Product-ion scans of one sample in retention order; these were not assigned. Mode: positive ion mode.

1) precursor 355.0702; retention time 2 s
73.0469 7
91.0570 100
103.9388 5
109.0680 5
114.0735 12
268.9785 33
285.0092 84
286.9879 25
303.0199 49
355.0695 90

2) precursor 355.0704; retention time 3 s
73.0467 10
91.0570 100
268.9777 31
285.0092 77
286.9890 25
303.0200 44
304.9989 5
334.4016 4
339.0392 6
355.0699 68

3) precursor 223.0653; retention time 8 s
103.9626 19
131.8408 21
179.0593 19
198.9558 18
213.9767 20
223.0623 100

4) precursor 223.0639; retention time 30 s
62.9896 15
64.0188 16
85.0545 16
106.9593 15
110.0354 16
121.1446 16
136.9750 16
156.9013 18
186.1225 16
223.0631 100

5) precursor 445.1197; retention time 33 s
80.8867 4
90.9761 100
124.0988 5
158.9637 40
204.8663 5
218.8924 4
220.9327 13
226.9492 10
240.9011 21
298.1770 4

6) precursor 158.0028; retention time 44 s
97.0071 18
106.9915 19
125.0021 100
130.0073 3
143.0126 2
148.0181 4
158.0023 8

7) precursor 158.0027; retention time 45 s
97.0072 18
106.9916 19
125.0022 100
130.0082 2
143.0130 3
148.0182 5
158.0025 8

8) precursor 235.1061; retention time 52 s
111.0532 17
113.9633 7
131.9740 10
146.0807 3
151.0387 45
207.0541 2
211.9303 2
224.9272 3
229.9247 3
235.1057 100

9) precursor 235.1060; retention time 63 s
111.0533 17
113.9634 6
131.9740 10
151.0387 49
207.0545 4
211.9299 1
224.9265 3
229.9265 3
235.1057 100

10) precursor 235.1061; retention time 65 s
111.0530 15
113.9630 6
131.9736 10
151.0383 47
207.0309 1
207.0545 1
211.9308 2
224.9277 2
229.9264 3
235.1051 100

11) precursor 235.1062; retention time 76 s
111.0531 17
113.9633 4
131.9740 7
151.0385 45
207.0312 1
207.0538 1
211.9295 1
224.9258 2
229.9264 2
235.1056 100

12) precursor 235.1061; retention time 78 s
111.0531 20
113.9629 4
131.9738 8
151.0385 49
182.9138 1
207.0529 1
211.9299 2
224.9266 2
229.9264 3
235.1055 100

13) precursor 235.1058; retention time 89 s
111.0531 18
113.9632 4
131.9737 6
151.0384 47
207.0302 1
224.9269 1
229.9275 3
235.1053 100

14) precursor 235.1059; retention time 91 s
111.0532 18
113.9635 4
131.9738 7
151.0387 49
207.0310 2
207.0530 1
211.9297 1
224.9273 1
229.9267 4
235.1056 100

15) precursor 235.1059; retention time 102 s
111.0532 17
113.9632 3
131.9739 7
148.9893 1
151.0386 49
207.0308 3
207.0518 1
224.9271 2
229.9268 3
235.1056 100

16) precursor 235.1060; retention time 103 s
111.0533 16
113.9632 3
131.9738 6
151.0387 47
205.0158 1
207.0306 2
207.0529 2
224.9264 1
229.9261 4
235.1056 100

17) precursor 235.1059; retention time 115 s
111.0532 19
113.9632 2
131.9737 5
151.0387 49
224.9263 2
229.9260 3
235.1057 100

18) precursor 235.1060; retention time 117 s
111.0532 15
113.9630 3
131.9736 4
151.0386 47
207.0538 2
229.9256 4
235.1056 100

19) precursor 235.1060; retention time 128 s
111.0531 17
113.9633 2
131.9742 5
135.1592 1
151.0385 46
207.0314 4
207.0548 1
224.9273 2
229.9280 3
235.1054 100

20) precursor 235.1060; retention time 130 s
111.0533 18
113.9633 4
131.9741 4
151.0387 47
207.0308 3
207.0539 1
224.9264 1
229.9269 3
235.1056 100

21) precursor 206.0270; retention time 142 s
151.9923 66
153.0001 62
164.9998 2
206.0265 100

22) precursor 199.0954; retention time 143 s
86.0495 2
93.9379 2
120.0227 2
136.9041 18
148.9767 15
154.9143 2
162.0804 2
188.9199 11
193.9471 2
199.0951 100

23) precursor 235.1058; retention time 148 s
111.0532 15
113.9634 3
131.9743 5
151.0387 46
184.9303 1
207.0311 1
207.0537 1
224.9281 1
229.9279 2
235.1057 100

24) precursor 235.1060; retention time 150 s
111.0533 17
113.9631 2
131.9740 4
151.0387 50
192.8021 1
207.0296 1
224.9273 1
229.9268 2
235.1058 100

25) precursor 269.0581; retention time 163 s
52.0599 5
60.8908 6
122.0545 7
181.0829 11
207.0980 10
211.0949 17
244.8850 7
245.8871 31
246.0415 100
269.0582 13

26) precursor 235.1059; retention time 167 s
111.0532 16
113.9633 2
131.9737 5
151.0386 45
224.9256 1
229.9276 4
235.1057 100

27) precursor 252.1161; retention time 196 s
135.0352 3
165.1907 3
190.0302 6
192.0994 8
200.9166 4
209.1256 100
228.9136 4
235.1054 14
235.1434 20
246.9264 6

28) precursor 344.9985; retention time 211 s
220.9907 6
232.9892 11
250.9986 8
298.9663 25
303.9749 7
316.9772 47
321.9824 100
327.1978 2
339.9927 46
344.9984 6

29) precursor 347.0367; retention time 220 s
226.0152 5
232.9890 4
244.0262 83
251.0000 6
262.0361 6
267.0413 4
305.9689 6
322.9849 6
323.9805 100
341.9929 74

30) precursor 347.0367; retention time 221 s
202.0165 4
226.0156 6
244.0262 86
252.9992 4
262.0374 6
267.0428 5
305.9680 7
322.9850 4
323.9807 100
341.9930 72

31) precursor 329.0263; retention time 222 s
282.9937 11
301.0046 100
319.0151 29
324.0204 8

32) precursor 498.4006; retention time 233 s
72.9965 7
90.1055 7
134.1242 7
211.9395 7
218.9153 7
313.0105 7
322.2462 15
394.1258 8
435.3324 78
453.3420 100

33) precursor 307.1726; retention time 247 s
185.1362 100
186.1396 8
307.1729 74

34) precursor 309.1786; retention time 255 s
85.0836 1
185.1359 29
186.1394 33
187.1414 32
277.1511 2
304.0014 1
309.1781 100

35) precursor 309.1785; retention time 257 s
85.0839 1
105.0334 1
154.1129 1
185.1361 25
186.1394 33
187.1417 34
251.0892 1
277.1525 1
304.0015 1
309.1783 100

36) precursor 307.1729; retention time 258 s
185.1362 100
186.1396 7
307.1728 80

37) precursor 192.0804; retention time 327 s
125.8748 1
139.9808 1
140.9817 1
151.0520 1
152.0549 2
168.9461 2
168.9770 2
169.0645 19
192.0804 100

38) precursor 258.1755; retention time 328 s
63.0116 2
101.0596 3
104.8823 3
132.9359 3
157.0680 3
167.0851 37
168.0886 75
169.0918 100
198.9850 3
205.8304 3

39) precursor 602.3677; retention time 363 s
79.9939 5
89.0593 12
92.9033 5
133.0850 12
215.1277 100
224.1028 5
259.1529 23
303.1776 17
322.3602 5
575.4095 5

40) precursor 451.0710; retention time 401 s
52.9030 4
92.9707 5
105.0000 5
252.2588 5
279.9206 5
285.1299 13
293.1816 5
393.2243 5
407.2317 6
451.0750 100

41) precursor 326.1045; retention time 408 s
229.0515 10
255.0695 5
267.0679 7
285.0776 23
303.0883 100
321.0992 21
326.1045 8

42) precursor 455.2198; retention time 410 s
96.0091 4
123.0429 4
130.9433 4
209.0262 4
211.0932 26
267.1190 24
320.8412 4
327.9644 4
390.0544 4
455.2235 100

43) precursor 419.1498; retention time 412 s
119.9885 4
170.1171 18
189.1120 7
232.0328 100
249.0591 54
252.8885 4
383.1337 20
384.1137 4
401.1431 7
402.1255 4

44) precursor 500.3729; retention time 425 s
59.0467 9
59.0496 55
115.0745 5
117.0908 100
170.9662 5
175.1326 32
233.1744 6
304.1950 5
361.6702 5
423.9704 6

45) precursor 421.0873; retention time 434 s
289.2929 8
321.1654 6
333.2014 13
363.1737 6
375.0539 12
380.0598 10
393.0656 44
398.0695 97
416.0805 100
421.0850 14

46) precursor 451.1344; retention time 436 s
58.0272 5
274.9649 6
289.1241 26
292.9771 8
331.1293 10
369.0805 100
387.0928 23
387.1849 5
395.1001 8
405.1013 16

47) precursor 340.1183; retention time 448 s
86.9199 3
157.9339 3
161.8843 3
243.0681 14
269.0835 13
281.0839 13
299.0936 51
317.1039 100
335.1139 35
340.1187 7

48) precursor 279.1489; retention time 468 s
54.9246 1
59.9990 1
70.0026 1
80.9474 1
118.8936 1
176.1530 1
183.9199 1
212.0808 1
262.0383 1
279.1489 100

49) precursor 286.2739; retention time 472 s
86.0597 5
100.0755 3
104.0703 3
268.2631 100
286.2754 59

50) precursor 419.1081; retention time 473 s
79.0379 4
94.0551 4
323.2402 4
327.3248 5
337.3560 5
378.0829 11
391.0866 5
396.0916 100
414.1027 65
419.1073 13

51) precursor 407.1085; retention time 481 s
76.9954 8
319.2214 12
361.0746 16
366.0822 12
379.0869 67
384.0919 100
389.2381 9
396.2190 5
402.1028 79
407.1053 8

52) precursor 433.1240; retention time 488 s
369.0801 3
387.0917 12
392.0946 13
405.1021 35
410.1073 100
428.1181 70
433.1238 14

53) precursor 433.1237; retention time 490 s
367.0661 3
369.0810 2
387.0907 16
392.0961 8
405.1019 43
410.1069 100
428.1176 62
433.1249 12

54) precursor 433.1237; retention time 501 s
154.9606 2
375.2143 2
387.0920 4
392.0954 12
405.1029 17
410.1076 100
428.1182 77
433.1228 16

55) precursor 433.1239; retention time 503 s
369.0808 2
375.2115 2
387.0898 4
392.0948 12
405.1021 18
410.1076 100
428.1180 70
433.1255 14

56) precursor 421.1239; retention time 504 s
274.0933 3
333.2351 5
355.0636 4
375.0910 12
380.0959 13
393.1013 36
398.1073 100
403.2434 3
416.1184 89
421.1247 16

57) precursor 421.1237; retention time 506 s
333.2381 3
357.0806 3
375.0909 12
380.0952 11
393.1020 43
398.1072 100
416.1180 70
421.1237 14

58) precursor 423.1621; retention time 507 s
219.0686 11
232.0758 5
233.0831 8
320.1510 33
338.1637 6
377.0918 8
382.0932 10
395.1009 34
400.1073 64
418.1182 100

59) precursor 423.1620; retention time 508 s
218.0609 5
219.0673 35
232.0762 7
320.1514 20
377.0923 8
382.0976 12
394.1071 5
395.1013 40
400.1069 71
418.1180 100

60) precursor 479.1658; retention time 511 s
274.9646 4
292.9754 6
317.1576 10
342.7060 3
379.1019 8
395.0958 6
397.1118 100
415.1223 16
420.1259 10
433.1332 9

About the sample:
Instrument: LTQ Orbitrap Elite
Method: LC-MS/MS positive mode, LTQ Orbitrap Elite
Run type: blank
Data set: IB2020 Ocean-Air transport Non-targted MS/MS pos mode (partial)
